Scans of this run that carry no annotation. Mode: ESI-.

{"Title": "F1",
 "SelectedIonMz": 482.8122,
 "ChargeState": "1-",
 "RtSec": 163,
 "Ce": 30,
 "mass_to_charge": [52.0155, 99.9246, 102.9472, 103.9188, 146.9375, 146.9604, 153.1046, 174.9552, 190.9274, 215.1515, 282.2393],
 "h": [8, 10, 35, 18, 100, 18, 11, 32, 40, 9, 9]}

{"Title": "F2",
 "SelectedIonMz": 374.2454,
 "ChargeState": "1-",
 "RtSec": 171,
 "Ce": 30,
 "mass_to_charge": [65.9088, 73.1053, 103.9186, 104.1448, 374.2449],
 "h": [3, 4, 5, 4, 100]}

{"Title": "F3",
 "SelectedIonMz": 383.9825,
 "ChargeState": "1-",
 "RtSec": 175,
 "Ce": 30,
 "mass_to_charge": [103.9189, 104.9132, 136.9873, 146.9377, 178.0402, 209.1715, 294.9944, 295.9948, 324.9667, 338.9838, 339.9858, 383.9823],
 "h": [8, 6, 6, 7, 7, 6, 100, 26, 11, 68, 14, 9]}

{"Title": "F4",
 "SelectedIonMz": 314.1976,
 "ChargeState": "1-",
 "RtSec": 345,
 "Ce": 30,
 "mass_to_charge": [64.9440, 88.0391, 103.9190, 108.9339, 115.0023, 118.9423, 150.9802, 182.8801, 198.1855, 198.2013, 199.1702, 199.1875, 270.2079, 314.1977],
 "h": [14, 90, 19, 52, 36, 33, 16, 21, 100, 14, 67, 18, 49, 90]}

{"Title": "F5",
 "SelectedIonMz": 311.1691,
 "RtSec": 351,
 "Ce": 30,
 "mass_to_charge": [84.9423, 103.9189, 115.9193, 183.0112, 199.8734, 311.1684],
 "h": [5, 10, 8, 9, 6, 100]}

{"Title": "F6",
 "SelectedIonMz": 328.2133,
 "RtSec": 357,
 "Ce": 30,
 "mass_to_charge": [102.0546, 128.0341, 129.0375, 146.0450, 146.9599, 174.9553, 181.8960, 183.9114, 199.1695, 212.9110, 240.2344, 241.8771, 256.8987, 261.9046, 266.2115, 284.2244, 285.2271, 310.2021, 328.2135],
 "h": [45, 100, 12, 13, 16, 29, 10, 14, 86, 10, 11, 28, 11, 19, 9, 29, 13, 14, 82]}

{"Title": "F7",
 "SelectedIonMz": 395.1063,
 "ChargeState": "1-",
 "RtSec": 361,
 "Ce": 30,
 "mass_to_charge": [96.9588, 146.9379, 166.9605, 265.1476, 266.1520, 395.1047],
 "h": [27, 5, 4, 100, 11, 19]}

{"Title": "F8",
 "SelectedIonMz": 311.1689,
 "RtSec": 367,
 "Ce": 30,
 "mass_to_charge": [73.0836, 103.9187, 115.9198, 159.8509, 174.9552, 183.0108, 199.8716, 237.2225, 283.8369, 311.1685],
 "h": [5, 7, 5, 5, 10, 15, 8, 5, 11, 100]}

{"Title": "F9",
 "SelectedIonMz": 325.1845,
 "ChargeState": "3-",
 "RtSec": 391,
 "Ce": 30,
 "mass_to_charge": [74.6725, 87.9238, 91.5720, 91.5778, 103.9187, 121.4650, 146.8828, 174.9546, 176.8570, 178.9770, 190.8723, 193.8599, 194.8680, 212.8780, 221.5025, 234.9133, 250.9067, 279.8567, 325.1843, 667.3216],
 "h": [5, 9, 11, 12, 20, 7, 8, 18, 21, 18, 22, 15, 12, 47, 7, 7, 14, 20, 100, 8]}

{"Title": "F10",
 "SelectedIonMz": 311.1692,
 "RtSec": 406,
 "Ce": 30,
 "mass_to_charge": [51.0266, 136.9083, 149.1001, 158.9778, 174.9548, 183.0102, 185.2237, 211.9003, 257.2098, 283.8387, 311.1685],
 "h": [3, 5, 4, 5, 5, 11, 4, 4, 4, 5, 100]}

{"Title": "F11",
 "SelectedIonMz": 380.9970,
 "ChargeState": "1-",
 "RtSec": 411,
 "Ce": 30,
 "mass_to_charge": [50.1600, 60.6195, 60.9826, 91.5766, 103.9187, 130.6464, 146.9364],
 "h": [33, 36, 32, 100, 54, 38, 54]}

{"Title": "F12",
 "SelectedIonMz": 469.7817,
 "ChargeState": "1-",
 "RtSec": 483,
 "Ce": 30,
 "mass_to_charge": [89.0284, 103.9192, 174.9546, 194.0137, 279.1035, 293.0834, 307.8986],
 "h": [56, 83, 100, 83, 65, 72, 73]}

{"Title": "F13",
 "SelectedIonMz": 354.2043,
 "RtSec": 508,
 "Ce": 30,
 "mass_to_charge": [79.9558, 96.9587, 98.9543, 122.9741, 146.9377, 183.9127, 257.9133, 354.2037],
 "h": [6, 72, 6, 6, 2, 7, 3, 100]}

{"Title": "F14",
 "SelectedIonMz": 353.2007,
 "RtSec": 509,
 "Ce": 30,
 "mass_to_charge": [79.9560, 87.9238, 96.9587, 102.9474, 103.9188, 118.9421, 122.9743, 146.9373, 174.8774, 183.9125, 190.9273, 193.8607, 212.8784, 218.8688, 236.8779, 257.9138, 353.2004],
 "h": [1, 1, 22, 6, 2, 1, 2, 8, 1, 1, 1, 1, 1, 1, 1, 1, 100]}

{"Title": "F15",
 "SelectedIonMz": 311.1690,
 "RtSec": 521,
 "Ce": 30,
 "mass_to_charge": [66.9188, 103.9185, 119.0560, 136.9090, 142.1223, 174.9550, 183.0108, 190.2404, 199.8714, 283.8393, 311.1688],
 "h": [3, 4, 2, 3, 2, 5, 10, 3, 4, 3, 100]}

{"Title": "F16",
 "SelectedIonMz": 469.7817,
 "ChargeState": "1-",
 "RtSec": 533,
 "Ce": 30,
 "mass_to_charge": [51.0020, 54.9963, 103.9190, 174.9563, 216.9143, 240.0401, 257.7179],
 "h": [55, 47, 51, 100, 60, 56, 59]}

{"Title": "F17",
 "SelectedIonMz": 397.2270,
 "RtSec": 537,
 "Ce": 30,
 "mass_to_charge": [96.9586, 122.9739, 130.9909, 139.9332, 144.9907, 397.2266],
 "h": [22, 2, 5, 2, 5, 100]}

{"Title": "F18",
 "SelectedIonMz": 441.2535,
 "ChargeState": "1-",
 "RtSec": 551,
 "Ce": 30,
 "mass_to_charge": [51.0707, 96.9586, 127.8507, 227.0542, 283.7998, 406.8841, 441.2526],
 "h": [3, 21, 4, 4, 6, 4, 100]}

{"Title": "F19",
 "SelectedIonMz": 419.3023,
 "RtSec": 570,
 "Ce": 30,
 "mass_to_charge": [62.9992, 174.9542, 280.3461, 410.6625],
 "h": [64, 96, 87, 100]}

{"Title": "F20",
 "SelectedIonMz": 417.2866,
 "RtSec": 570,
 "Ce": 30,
 "mass_to_charge": [57.3149, 57.4087, 59.2956, 73.6698, 88.1554, 91.5729, 91.5783, 103.9188, 126.2751],
 "h": [36, 39, 39, 42, 43, 92, 100, 68, 47]}

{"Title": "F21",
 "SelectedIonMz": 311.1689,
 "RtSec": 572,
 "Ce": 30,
 "mass_to_charge": [103.9188, 115.9189, 136.9086, 158.9763, 174.9550, 183.0109, 199.8713, 292.7300, 311.1687],
 "h": [5, 3, 3, 3, 5, 7, 5, 3, 100]}

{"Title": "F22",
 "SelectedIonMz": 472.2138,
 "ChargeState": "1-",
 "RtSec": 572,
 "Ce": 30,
 "mass_to_charge": [97.8631, 103.9187, 145.0340, 147.1777, 190.0169, 332.9349, 355.1939, 400.2248, 465.1216, 472.2125],
 "h": [31, 53, 26, 28, 27, 32, 100, 40, 29, 66]}

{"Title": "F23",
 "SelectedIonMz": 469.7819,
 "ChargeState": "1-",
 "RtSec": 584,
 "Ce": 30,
 "mass_to_charge": [71.5549, 78.7817, 83.1320, 91.5745, 105.8629, 183.9247],
 "h": [18, 18, 20, 100, 20, 27]}

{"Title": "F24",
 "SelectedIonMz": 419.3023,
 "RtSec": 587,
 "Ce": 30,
 "mass_to_charge": [60.9583, 183.7858, 253.2088, 280.8149],
 "h": [79, 96, 86, 100]}

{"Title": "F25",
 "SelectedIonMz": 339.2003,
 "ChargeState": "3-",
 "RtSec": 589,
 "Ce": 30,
 "mass_to_charge": [90.9319, 91.5737, 102.9475, 103.9188, 112.1713, 146.9372, 151.5198, 190.9274, 252.8425, 339.2000, 438.8790, 446.3159, 451.5331, 523.4035, 636.6100, 704.4492, 925.5819],
 "h": [7, 12, 23, 9, 4, 68, 5, 17, 6, 100, 5, 5, 6, 5, 6, 6, 7]}

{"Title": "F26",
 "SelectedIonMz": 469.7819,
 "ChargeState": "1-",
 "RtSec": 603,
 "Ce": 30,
 "mass_to_charge": [65.9134, 76.0854, 81.0949, 103.9186, 146.9598, 251.9173, 283.8011, 293.1779, 436.4541],
 "h": [36, 47, 43, 82, 45, 47, 100, 64, 50]}

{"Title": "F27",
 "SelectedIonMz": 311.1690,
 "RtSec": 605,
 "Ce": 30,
 "mass_to_charge": [58.0750, 62.0837, 103.8810, 103.9188, 105.9000, 109.9183, 134.8406, 174.9551, 182.9774, 183.0111, 311.1689],
 "h": [2, 2, 2, 6, 3, 3, 3, 4, 3, 9, 100]}

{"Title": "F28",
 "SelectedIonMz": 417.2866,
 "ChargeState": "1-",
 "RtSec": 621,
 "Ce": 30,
 "mass_to_charge": [66.3116, 68.4056, 68.6058, 70.8363, 71.5707, 71.6553, 74.7092, 91.5734, 103.5126, 131.7275, 148.6268, 187.4519, 231.1954, 278.6855],
 "h": [28, 24, 25, 26, 25, 22, 26, 100, 30, 32, 34, 31, 31, 40]}

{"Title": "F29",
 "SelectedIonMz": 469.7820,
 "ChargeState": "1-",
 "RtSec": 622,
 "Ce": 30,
 "mass_to_charge": [51.7974, 82.3223, 91.5740, 103.9191, 115.0118, 125.4485, 131.5627, 415.5434],
 "h": [17, 27, 100, 27, 20, 22, 22, 24]}

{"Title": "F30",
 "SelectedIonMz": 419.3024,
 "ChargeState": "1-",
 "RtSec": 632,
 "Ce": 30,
 "mass_to_charge": [52.9361, 58.0726, 138.1469, 174.9551, 261.8924],
 "h": [31, 41, 42, 62, 100]}

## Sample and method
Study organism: Reticulitermes speratus
Instrument: Q Exactive
This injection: tissue: Queen food; isolate: QF_MT552; organism: Reticulitermes speratus
